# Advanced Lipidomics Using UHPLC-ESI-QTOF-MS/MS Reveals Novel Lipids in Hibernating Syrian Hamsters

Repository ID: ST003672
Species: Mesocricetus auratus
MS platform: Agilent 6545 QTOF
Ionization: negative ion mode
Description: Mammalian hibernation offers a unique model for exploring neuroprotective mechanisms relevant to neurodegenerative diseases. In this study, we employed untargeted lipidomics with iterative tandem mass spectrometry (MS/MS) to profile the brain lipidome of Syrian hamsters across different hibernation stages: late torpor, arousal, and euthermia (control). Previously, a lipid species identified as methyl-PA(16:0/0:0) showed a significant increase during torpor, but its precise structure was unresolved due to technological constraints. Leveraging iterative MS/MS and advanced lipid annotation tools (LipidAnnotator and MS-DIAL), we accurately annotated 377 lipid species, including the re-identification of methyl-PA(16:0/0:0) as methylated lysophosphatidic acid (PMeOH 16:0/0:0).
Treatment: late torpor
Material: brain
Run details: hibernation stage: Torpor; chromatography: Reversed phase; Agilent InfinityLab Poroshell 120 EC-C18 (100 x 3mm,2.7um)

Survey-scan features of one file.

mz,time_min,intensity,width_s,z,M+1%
371.065,11.88,1.5e3,6,-,-
1152.672,11.88,1.5e3,2,-,-
483.317,11.88,1.3e3,8,-,-
696.614,11.88,1.2e3,3,-,-
383.173,11.88,1.2e3,10,-,-
916.626,11.88,1.1e3,4,-,-
102.975,11.88,9.0e2,4,-,-
285.221,11.89,6.2e3,3,-,-
303.232,11.89,5.6e3,4,1,23
850.675,11.89,5.4e3,3,1,55
523.330,11.89,4.8e3,12,1,43
419.301,11.89,4.8e3,25,1,45
856.686,11.89,4.5e3,3,1,60
675.541,11.89,3.9e3,6,1,58
712.559,11.89,3.7e3,6,1,29
899.771,11.89,3.4e3,3,1,58
437.290,11.89,2.9e3,3,-,-
927.801,11.89,2.8e3,3,1,54
521.274,11.89,2.6e3,3,-,-
691.552,11.89,2.5e3,3,-,-
1082.586,11.89,2.4e3,2,-,-
839.556,11.89,2.3e3,8,-,-
740.639,11.89,1.9e3,4,-,-
648.286,11.89,1.7e3,2,-,-
803.642,11.89,1.5e3,3,-,-
127.054,11.89,1.3e3,2,-,-
417.321,11.90,5.1e3,5,-,-
848.807,11.90,4.9e3,3,1,63
944.597,11.90,4.9e3,4,1,46
752.550,11.90,4.2e3,2,-,-
676.599,11.90,3.6e3,3,1,57
724.518,11.90,3.3e3,2,1,61
689.540,11.90,2.6e3,2,-,-
519.369,11.90,2.1e3,23,-,-
843.595,11.90,2.0e3,13,-,-
711.436,11.90,1.4e3,12,-,-
373.045,11.90,1.3e3,27,-,-
865.578,11.90,1.2e3,3,-,-
876.838,11.91,6.0e3,3,1,54
638.573,11.91,3.0e3,3,-,-
1412.334,11.91,2.8e3,2,1,135
697.542,11.91,1.8e3,5,-,-
771.456,11.91,1.7e3,12,-,-
1026.600,11.91,1.7e3,3,-,-
874.822,11.91,1.2e3,2,-,-
732.576,11.92,5.1e3,6,1,36
618.582,11.92,4.5e3,5,1,41
1564.249,11.92,4.1e3,2,1,93
636.592,11.92,2.8e3,4,1,61
888.595,11.92,2.3e3,3,-,-
1100.872,11.92,2.1e3,2,-,-
593.408,11.92,2.0e3,13,-,-
1136.677,11.92,1.7e3,3,-,-
1120.842,11.92,1.5e3,2,-,-
895.686,11.92,1.3e3,2,-,-
940.619,11.92,7.0e3,3,1,69
1618.340,11.92,5.7e3,2,1,103
1092.937,11.92,5.4e3,3,1,72
1054.675,11.92,5.4e3,3,1,65
972.670,11.92,4.7e3,3,1,53
892.693,11.92,4.6e3,4,1,57
1064.906,11.92,4.0e3,3,1,68
896.644,11.92,3.5e3,3,1,43
792.590,11.92,2.6e3,5,-,-
1590.262,11.92,2.5e3,2,1,99
890.591,11.92,2.5e3,3,1,48
1086.857,11.92,2.2e3,2,-,-
1114.696,11.92,2.2e3,2,1,53
1006.677,11.92,1.8e3,2,-,-
1134.856,11.92,1.7e3,3,-,-
809.585,11.92,1.6e3,20,-,-
1148.873,11.92,1.4e3,2,-,-
1114.889,11.92,1.4e3,2,-,-
1008.655,11.92,1.0e3,2,-,-
661.539,11.93,4.4e3,7,1,42
1117.698,11.93,3.9e3,3,1,62
927.675,11.93,3.2e3,2,-,-
751.607,11.93,1.9e3,30,-,-
929.651,11.93,1.7e3,4,-,-
769.621,11.93,1.7e3,2,-,-
975.677,11.93,1.6e3,2,-,-
583.388,11.93,1.4e3,23,-,-
625.562,11.93,1.3e3,4,-,-
1009.676,11.93,1.3e3,2,-,-
600.346,11.93,1.3e3,34,-,-
339.325,11.94,5.7e3,28,1,29
482.322,11.94,4.0e3,27,-,-
613.361,11.94,1.7e3,37,-,-
1199.701,11.94,1.7e3,2,-,-
611.364,11.94,1.1e3,8,-,-
695.629,11.95,4.8e3,3,1,52
553.498,11.95,4.1e3,3,1,47
699.575,11.95,2.0e3,3,-,-
537.487,11.95,1.8e3,40,-,-
682.578,11.96,6.6e3,6,1,40
1050.703,11.96,6.2e3,3,1,51
765.624,11.96,4.5e3,6,1,51
986.659,11.96,3.3e3,3,1,63
1072.685,11.96,3.2e3,4,1,54
684.611,11.96,2.4e3,3,-,-
